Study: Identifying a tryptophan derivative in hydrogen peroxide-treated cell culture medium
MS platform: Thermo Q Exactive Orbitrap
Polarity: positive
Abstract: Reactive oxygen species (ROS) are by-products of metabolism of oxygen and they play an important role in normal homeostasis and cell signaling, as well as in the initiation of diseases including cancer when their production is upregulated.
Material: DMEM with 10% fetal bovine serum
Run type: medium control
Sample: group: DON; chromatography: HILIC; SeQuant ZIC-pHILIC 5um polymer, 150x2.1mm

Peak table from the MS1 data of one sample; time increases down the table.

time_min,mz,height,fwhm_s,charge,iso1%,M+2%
8.49,226.1907,2.9e4,42,-,-,-
8.52,182.0477,4.2e4,16,-,-,-
8.52,81.0453,4.0e4,29,-,-,-
8.52,278.9022,3.5e4,32,-,-,-
8.52,202.9210,2.6e4,29,-,-,-
8.54,86.0606,1.1e5,58,-,-,-
8.54,141.0508,7.5e4,25,-,-,-
8.54,144.9274,4.9e4,32,-,-,-
8.54,299.1091,3.3e4,43,-,-,-
8.54,218.9358,3.0e4,33,-,-,-
8.56,156.0763,1.4e5,49,-,-,-
8.56,229.1540,9.4e4,18,1,11,-
8.56,148.0966,7.1e4,17,-,-,-
8.56,137.9838,6.2e4,33,1,13,-
8.56,144.9504,2.7e4,34,-,-,-
8.59,120.1020,2.0e5,13,-,-,-
8.59,198.1232,1.3e5,15,1,8,-
8.59,120.0657,5.0e4,46,-,-,-
8.59,396.9150,3.8e4,41,-,-,-
8.59,391.9596,3.6e4,33,1,19,-
8.59,118.0503,2.9e4,25,-,-,-
8.59,120.9724,2.8e4,30,-,-,-
8.59,162.9287,2.6e4,33,-,-,-
8.59,261.1201,2.6e4,49,-,-,-
8.61,100.0398,1.0e5,21,-,-,-
8.61,337.1130,6.3e4,24,1,15,-
8.61,160.0965,4.6e4,73,-,-,-
8.63,124.0413,3.8e4,24,-,-,-
8.63,122.0065,3.8e4,34,-,-,-
8.65,174.1233,3.5e4,19,-,-,-
8.65,104.0903,2.6e4,12,-,-,-
8.65,174.0382,2.6e4,20,-,-,-
8.68,468.1610,2.6e4,14,-,-,-
8.68,74.1086,2.5e4,11,-,-,-
8.68,122.0960,2.5e4,27,-,-,-
8.68,112.0998,2.5e4,14,-,-,-
8.70,203.2224,2.0e5,99,-,-,-
8.70,73.0766,1.6e5,6,-,-,-
8.70,103.0506,1.5e5,16,-,-,-
8.70,72.0923,1.0e5,7,-,-,-
8.70,125.0711,6.1e4,66,-,-,-
8.70,130.0862,5.0e4,40,-,-,-
8.70,75.1004,5.0e4,66,-,-,-
8.70,150.1122,3.4e4,59,-,-,-
8.70,114.0664,2.9e4,37,-,-,-
8.73,178.1068,8.4e4,15,-,-,-
8.73,237.0513,5.7e4,27,-,-,-
8.73,260.1960,5.6e4,23,-,-,-
8.73,134.0810,3.5e4,16,-,-,-
8.75,288.2020,1.1e5,29,-,-,-
8.75,212.1484,7.3e4,8,-,-,-
8.75,353.1675,3.8e4,13,-,-,-
8.77,273.0473,3.0e5,15,1,8,7
8.77,72.0923,2.2e5,7,-,-,-
8.77,72.0700,1.9e5,7,1,7,-
8.77,124.1245,1.5e5,5,-,-,-
8.77,235.0916,1.3e5,16,-,-,-
8.77,252.1181,5.0e4,11,-,-,-
8.77,174.1272,4.5e4,95,-,-,-
8.77,358.1839,4.1e4,12,-,-,-
8.79,352.1702,2.7e5,12,1,15,-
8.79,258.0706,2.1e5,15,-,-,-
8.79,96.0812,1.1e5,15,-,-,-
8.79,261.1435,5.8e4,31,-,-,-
8.79,336.1193,5.7e4,17,-,-,-
8.79,144.1379,3.4e4,9,-,-,-
8.79,320.1513,3.4e4,16,-,-,-
8.79,212.1383,3.0e4,18,-,-,-
8.79,121.9581,2.8e4,36,-,-,-
8.79,208.1172,2.5e4,29,-,-,-
8.81,72.0705,2.9e5,8,1,5,-
8.81,124.0753,2.0e5,13,-,-,-
8.81,212.0393,1.5e5,13,-,-,-
8.81,314.1375,9.9e4,17,1,22,-
8.81,127.1229,9.2e4,16,-,-,-
8.81,390.1897,5.4e4,13,-,-,-
8.81,77.0797,4.5e4,13,-,-,-
8.81,274.0443,4.0e4,12,-,-,-
8.81,184.1803,3.5e4,27,-,-,-
8.81,121.0937,2.8e4,13,-,-,-
8.83,257.1849,8.4e4,19,1,19,-
8.83,394.2061,5.1e4,19,-,-,-
8.83,257.1461,4.4e4,13,-,-,-
8.83,235.1644,4.2e4,13,-,-,-
8.83,126.1041,4.2e4,12,-,-,-
8.83,380.2261,3.8e4,13,-,-,-
8.83,213.0929,3.8e4,22,-,-,-
8.83,135.0162,3.2e4,16,-,-,-
8.83,177.0868,2.7e4,27,-,-,-
8.83,319.0954,2.7e4,19,-,-,-
8.86,73.0784,2.0e5,16,-,-,-
8.86,374.2123,7.8e4,12,-,-,-
8.86,168.0633,5.0e4,17,-,-,-
8.86,396.1942,3.1e4,15,-,-,-
8.86,467.1871,2.9e4,16,-,-,-
8.86,165.1261,2.7e4,13,-,-,-
8.86,202.0767,2.6e4,13,-,-,-
8.88,212.1507,1.5e5,33,1,7,-
8.88,196.0629,1.3e5,16,-,-,-
8.88,159.1123,9.6e4,15,-,-,-
8.88,301.1099,8.5e4,13,-,-,-
8.88,76.0885,7.0e4,15,-,-,-
8.88,80.0500,6.2e4,17,-,-,-
8.88,166.0718,4.9e4,13,-,-,-
8.88,125.1063,4.2e4,13,-,-,-
8.88,279.1118,3.1e4,23,-,-,-
8.88,307.1236,3.0e4,11,-,-,-
8.88,118.4397,2.8e4,8,-,-,-
8.88,100.0946,2.7e4,11,-,-,-
8.88,117.7343,2.7e4,16,-,-,-
8.90,72.0922,2.6e5,7,-,-,-
8.90,72.0700,2.5e5,7,-,-,-
8.90,140.0678,1.4e5,15,-,-,-
8.90,212.0369,1.2e5,7,-,-,-
8.90,329.1729,1.1e5,16,-,-,-
8.90,70.0657,9.7e4,4,-,-,-
8.90,222.1079,8.9e4,23,-,-,-
8.90,298.1601,6.4e4,19,-,-,-
8.90,126.1044,6.4e4,9,-,-,-
8.90,400.8863,5.3e4,94,-,-,-
8.90,77.0794,4.1e4,19,-,-,-
8.90,373.1366,4.0e4,17,-,-,-
8.90,356.2167,3.8e4,17,-,-,-
8.90,320.1421,3.7e4,19,-,-,-
8.90,117.7315,3.4e4,16,-,-,-
8.90,118.4425,3.4e4,8,-,-,-
8.90,304.1741,3.3e4,20,-,-,-
8.90,146.0809,2.8e4,11,-,-,-
8.90,396.2036,2.7e4,11,-,-,-
8.93,118.0161,2.9e5,5,-,-,-
8.93,118.1558,2.1e5,13,-,-,-
8.93,238.0854,9.4e4,23,-,-,-
8.93,72.0477,8.4e4,7,-,-,-
8.93,152.0562,7.8e4,31,-,-,-
8.93,72.1146,6.3e4,13,-,-,-
8.93,124.0245,6.0e4,7,-,-,-
8.93,124.1749,4.4e4,13,-,-,-
8.93,211.9255,4.3e4,12,-,-,-
8.95,202.0418,6.8e4,25,-,-,-
8.97,306.0797,2.5e5,16,1,14,-
8.97,212.1486,8.0e4,8,-,-,-
8.97,218.1127,5.1e4,21,-,-,-
8.97,120.0867,2.8e4,7,-,-,-
8.99,284.0977,1.8e5,15,1,15,-
8.99,322.0536,6.0e4,14,-,-,-
8.99,194.1016,3.0e4,23,-,-,-
8.99,228.1219,2.9e4,22,-,-,-
9.01,116.0025,1.9e5,10,-,-,-
9.01,221.0738,4.5e4,27,-,-,-
9.01,156.1013,3.0e4,16,-,-,-
9.01,220.0398,2.8e4,8,-,-,-
9.01,103.9556,2.7e4,69,-,-,-
9.01,142.0860,2.6e4,20,-,-,-
9.04,116.0928,2.8e5,10,-,-,-
9.04,117.0899,1.5e5,8,-,-,-
9.04,164.9808,4.6e4,19,-,-,-
9.04,256.1755,3.6e4,18,-,-,-
9.04,180.1588,3.2e4,14,-,-,-
9.04,112.0509,3.1e4,11,-,-,-
9.04,220.0921,2.7e4,8,-,-,-
9.06,224.1120,7.9e4,18,-,-,-
9.06,160.0341,7.4e4,14,-,-,-
9.06,75.0643,6.2e4,15,-,-,-
9.06,70.0550,5.0e4,13,-,-,-
9.06,246.0938,4.1e4,15,-,-,-
9.06,121.0570,3.8e4,14,-,-,-
9.06,242.0834,3.5e4,13,-,-,-
9.06,112.0508,3.1e4,83,-,-,-
9.06,469.2756,2.8e4,23,-,-,-
9.06,295.2086,2.6e4,35,-,-,-
9.06,71.0518,2.5e4,15,-,-,-
9.09,122.0107,2.9e5,15,-,-,-
9.09,128.9534,1.6e5,18,-,-,-
9.09,138.0523,9.5e4,14,-,-,-
9.09,166.0477,8.9e4,11,-,-,-
9.09,206.0401,4.6e4,7,-,-,-
9.09,219.0181,3.1e4,15,-,-,-
9.09,78.9562,3.0e4,12,-,-,-
9.09,117.1593,2.8e4,8,-,-,-
9.09,115.7251,2.7e4,16,-,-,-
9.09,225.0721,2.6e4,14,-,-,-
9.11,333.1709,2.1e5,19,1,10,-
9.11,144.0659,1.2e5,14,-,-,-
9.11,327.1571,1.2e5,21,-,-,-
9.11,243.1607,5.0e4,10,-,-,-
9.11,161.0310,4.0e4,16,-,-,-
9.11,194.0473,3.8e4,12,-,-,-
9.11,266.0755,3.5e4,14,-,-,-
9.11,121.7143,3.3e4,13,-,-,-
9.11,102.0342,3.0e4,33,-,-,-
9.11,128.5777,2.7e4,15,-,-,-
9.11,600.2816,2.7e4,37,-,-,-
9.11,232.1300,2.7e4,8,-,-,-
9.13,244.0935,2.5e5,20,-,-,-
9.13,241.1537,1.3e5,16,1,15,-
9.13,163.1104,1.0e5,18,-,-,-
9.13,237.1468,7.3e4,13,-,-,-
9.13,200.0610,5.1e4,15,-,-,-
9.13,189.1226,3.5e4,14,-,-,-
9.13,226.1061,3.4e4,17,-,-,-
9.13,213.1589,3.4e4,26,-,-,-
9.13,461.6236,2.6e4,22,-,-,-
9.13,143.0394,2.5e4,92,-,-,-
9.15,74.0728,7.4e4,15,-,-,-
9.15,225.0319,6.0e4,13,-,-,-
9.15,157.0967,5.8e4,15,-,-,-
9.15,238.1438,4.7e4,12,-,-,-
9.15,628.3166,3.6e4,19,-,-,-
9.15,181.1692,3.5e4,21,-,-,-
9.15,904.7768,3.3e4,41,-,-,-
9.15,122.4558,3.1e4,13,-,-,-
9.15,279.2510,2.9e4,42,-,-,-
9.15,121.0577,2.7e4,8,-,-,-
9.15,241.0494,2.5e4,8,-,-,-
9.18,122.1573,2.1e5,15,-,-,-
9.18,182.0916,1.5e5,12,-,-,-
9.18,116.1384,1.3e5,16,-,-,-
9.18,117.1363,8.4e4,16,-,-,-
9.18,125.0378,6.7e4,31,-,-,-
9.18,123.0884,6.1e4,18,-,-,-
9.18,292.0740,5.3e4,90,-,-,-
9.18,231.1331,4.2e4,18,-,-,-
9.18,121.7114,4.0e4,18,-,-,-
9.18,165.0673,3.9e4,60,-,-,-
9.18,291.6389,3.9e4,19,-,-,-
9.18,215.2224,3.4e4,65,-,-,-
9.18,209.2006,3.4e4,37,-,-,-
9.18,226.1930,3.1e4,29,-,-,-
9.18,353.4271,2.9e4,31,-,-,-
9.18,461.6171,2.8e4,36,-,-,-
9.18,157.0794,2.5e4,71,-,-,-
9.20,112.0872,1.0e5,71,-,-,-
9.20,328.1542,9.0e4,21,-,-,-
9.20,125.0709,5.8e4,58,-,-,-
9.20,124.0410,5.7e4,11,-,-,-
9.20,166.0640,4.6e4,78,-,-,-
9.20,166.9795,3.6e4,22,-,-,-
9.20,144.9500,2.9e4,41,-,-,-
9.20,405.1986,2.9e4,51,-,-,-
9.22,248.1231,3.4e4,23,-,-,-
9.24,156.0760,1.5e5,7,-,-,-
9.24,174.2008,1.1e5,15,-,-,-
9.24,213.1226,3.6e4,18,-,-,-
9.27,301.0461,3.0e4,20,-,-,-
9.27,191.1106,2.7e4,7,-,-,-
9.27,196.0598,2.6e4,15,-,-,-
9.29,205.0657,6.3e4,16,-,-,-
9.29,322.1862,3.5e4,18,-,-,-
9.31,174.1175,1.1e5,11,-,-,-
9.31,294.1802,4.9e4,11,-,-,-
9.31,198.0377,4.0e4,8,-,-,-
9.31,176.0908,3.3e4,18,-,-,-
9.31,129.0754,2.9e4,12,-,-,-
9.34,100.1125,2.6e5,14,-,-,-
9.34,344.1328,2.2e5,14,1,18,-
9.34,288.2019,2.0e5,19,1,16,-
9.34,103.1233,1.9e5,17,-,-,-
9.34,212.0381,1.7e5,15,-,-,-
9.34,366.1148,1.5e5,14,1,18,-
9.34,124.0393,1.5e5,16,-,-,-
9.34,276.0653,1.3e5,11,-,-,-
9.34,101.0697,1.2e5,15,-,-,-
9.34,170.0919,9.4e4,18,-,-,-
9.34,260.0575,8.6e4,15,-,-,-
9.34,137.0596,6.0e4,14,-,-,-
9.34,220.0701,5.6e4,12,-,-,-
9.34,385.1356,5.3e4,11,-,-,-
9.34,401.1009,4.5e4,14,-,-,-
9.34,242.0181,4.4e4,20,-,-,-
9.34,437.1315,3.4e4,20,-,-,-
9.34,143.0813,3.0e4,26,-,-,-
9.34,111.0920,2.9e4,96,-,-,-
9.34,233.1342,2.8e4,14,-,-,-
9.34,181.1699,2.7e4,20,-,-,-
9.34,121.0398,2.6e4,33,-,-,-
9.34,101.0713,2.5e4,12,-,-,-
9.36,127.0760,3.2e5,12,-,-,-
9.36,250.0501,2.4e5,30,-,-,-
9.36,130.1590,2.1e5,20,-,-,-
9.36,98.0781,2.0e5,13,-,-,-
9.36,156.0740,1.8e5,13,-,-,-
9.36,393.1677,1.8e5,12,1,20,20
9.36,183.0780,1.6e5,15,1,8,-
9.36,121.0650,1.6e5,15,-,-,-
9.36,173.0813,1.1e5,15,-,-,-
9.36,194.0840,1.1e5,20,-,-,-
9.36,363.1537,9.8e4,12,1,30,-
9.36,373.1809,8.4e4,11,-,-,-
9.36,139.0499,8.3e4,18,-,-,-
9.36,302.0800,7.3e4,17,-,-,-
9.36,223.1069,7.3e4,7,-,-,-
9.36,175.1570,7.0e4,15,-,-,-
9.36,229.1539,6.9e4,16,-,-,-
9.36,354.1600,6.6e4,14,-,-,-
9.36,183.1284,5.9e4,16,-,-,-
9.36,220.0362,5.6e4,15,-,-,-
9.36,429.0996,5.5e4,16,-,-,-
9.36,103.0546,5.2e4,19,-,-,-
9.36,247.1280,5.0e4,12,-,-,-
9.36,376.1422,5.0e4,8,-,-,-
9.36,175.0575,4.3e4,14,-,-,-
9.36,211.9258,4.2e4,15,-,-,-
9.36,206.0807,4.1e4,10,-,-,-
9.36,107.0493,3.9e4,9,-,-,-
9.36,164.0702,3.9e4,14,-,-,-
9.36,160.1805,3.4e4,15,-,-,-
9.36,270.0847,3.4e4,12,-,-,-
9.36,260.0197,3.3e4,22,-,-,-
9.36,109.0651,3.3e4,19,-,-,-
9.36,212.2621,3.2e4,15,-,-,-
9.36,186.1482,3.0e4,22,-,-,-
9.36,411.1279,3.0e4,15,-,-,-
9.36,190.1011,2.8e4,12,-,-,-
9.36,423.0826,2.8e4,17,-,-,-
9.36,186.1848,2.6e4,24,-,-,-
9.36,122.0715,2.5e4,34,-,-,-
9.38,134.0811,1.7e5,14,-,-,-
9.38,144.0960,8.0e4,14,-,-,-
9.38,286.1026,6.5e4,20,-,-,-
9.38,403.1951,6.3e4,13,-,-,-
9.38,261.0536,6.2e4,20,-,-,-
9.38,187.1258,5.6e4,44,-,-,-
9.38,240.1070,4.7e4,12,-,-,-
9.38,131.1179,4.3e4,22,-,-,-
9.38,285.0686,3.7e4,19,-,-,-
9.38,176.0916,3.5e4,15,-,-,-
9.38,132.9646,3.3e4,69,-,-,-
9.38,177.0868,2.6e4,11,-,-,-
9.41,136.1039,9.1e4,16,-,-,-
9.41,174.2020,9.1e4,10,-,-,-
9.41,194.1118,7.3e4,13,-,-,-
9.41,243.1079,5.2e4,22,-,-,-
9.41,145.0134,2.8e4,63,-,-,-
9.43,192.1556,2.1e5,9,-,-,-
9.43,212.0398,1.1e5,12,-,-,-
9.43,136.0474,4.1e4,11,-,-,-
9.45,146.0810,1.3e5,13,-,-,-
9.45,248.0260,5.6e4,23,-,-,-
9.45,244.1899,2.6e4,37,-,-,-
9.45,107.0495,2.6e4,7,-,-,-
9.45,186.0758,2.5e4,12,-,-,-
9.47,173.0919,2.8e5,13,-,-,-
9.47,156.0764,2.5e5,7,-,-,-
9.47,90.0919,2.2e5,84,-,-,-
9.47,260.1960,2.2e5,19,1,12,-
9.47,244.1283,1.4e5,15,1,13,-
9.47,183.0400,2.6e4,11,-,-,-
9.49,100.0761,5.7e4,82,-,-,-
9.49,204.0859,5.2e4,19,-,-,-
9.49,162.0751,4.4e4,14,-,-,-
9.49,105.0427,4.4e4,61,-,-,-
9.49,162.0889,4.1e4,12,-,-,-
9.49,257.1486,2.8e4,34,-,-,-
9.52,97.0765,4.2e4,70,-,-,-
9.54,244.0782,5.6e4,15,-,-,-
9.56,160.1330,5.1e4,14,-,-,-
9.56,258.1187,3.3e4,18,-,-,-
9.56,218.9358,2.5e4,35,-,-,-
9.58,97.9918,3.3e5,68,-,-,-
9.58,141.0294,6.3e4,15,-,-,-
9.58,122.0065,4.8e4,34,-,-,-
9.58,105.0743,4.3e4,44,-,-,-
9.58,344.0902,3.0e4,12,-,-,-
9.58,96.9578,2.7e4,32,-,-,-
9.61,187.1437,1.1e5,15,1,9,-
9.61,103.0329,9.1e4,16,-,-,-
9.61,148.0966,6.9e4,17,-,-,-
9.61,225.0726,4.1e4,11,-,-,-
9.61,144.9503,3.2e4,47,-,-,-
9.61,146.0852,3.2e4,12,-,-,-
9.61,278.9022,2.5e4,35,-,-,-
9.63,328.1051,1.7e5,12,1,10,-
9.63,350.0870,8.5e4,11,1,15,-
9.63,130.9665,7.1e4,131,-,-,-
9.63,137.9838,5.5e4,35,1,19,-
9.63,277.0885,5.2e4,12,-,-,-
9.63,197.1642,5.1e4,33,-,-,-
9.63,269.0386,4.4e4,11,-,-,-
9.63,144.9275,4.3e4,17,-,-,-
9.63,148.0425,3.6e4,19,-,-,-
9.63,162.9288,2.7e4,34,-,-,-
9.63,120.9725,2.6e4,31,-,-,-
9.65,247.0569,1.4e5,11,-,-,-
9.65,145.0142,2.7e4,34,-,-,-
9.70,166.0137,3.3e5,11,1,6,6
9.70,203.1021,1.7e5,13,1,8,-
9.70,139.0500,5.9e4,9,-,-,-
9.72,274.1864,1.2e5,15,1,11,-
9.72,385.1279,4.3e4,17,-,-,-
9.72,89.1079,4.2e4,117,-,-,-
9.72,164.9944,2.7e4,18,-,-,-
9.75,234.9970,6.7e4,15,-,-,-
9.75,171.0697,2.5e4,10,-,-,-
9.77,74.0243,2.5e5,13,-,-,-
9.77,213.0152,2.0e5,11,-,-,-
9.77,75.0269,1.7e5,11,-,-,-
9.77,167.0526,1.5e5,10,-,-,-
9.77,215.1747,1.1e5,14,1,12,-
9.77,377.1399,9.5e4,10,-,-,-
9.77,230.0417,8.5e4,13,-,-,-
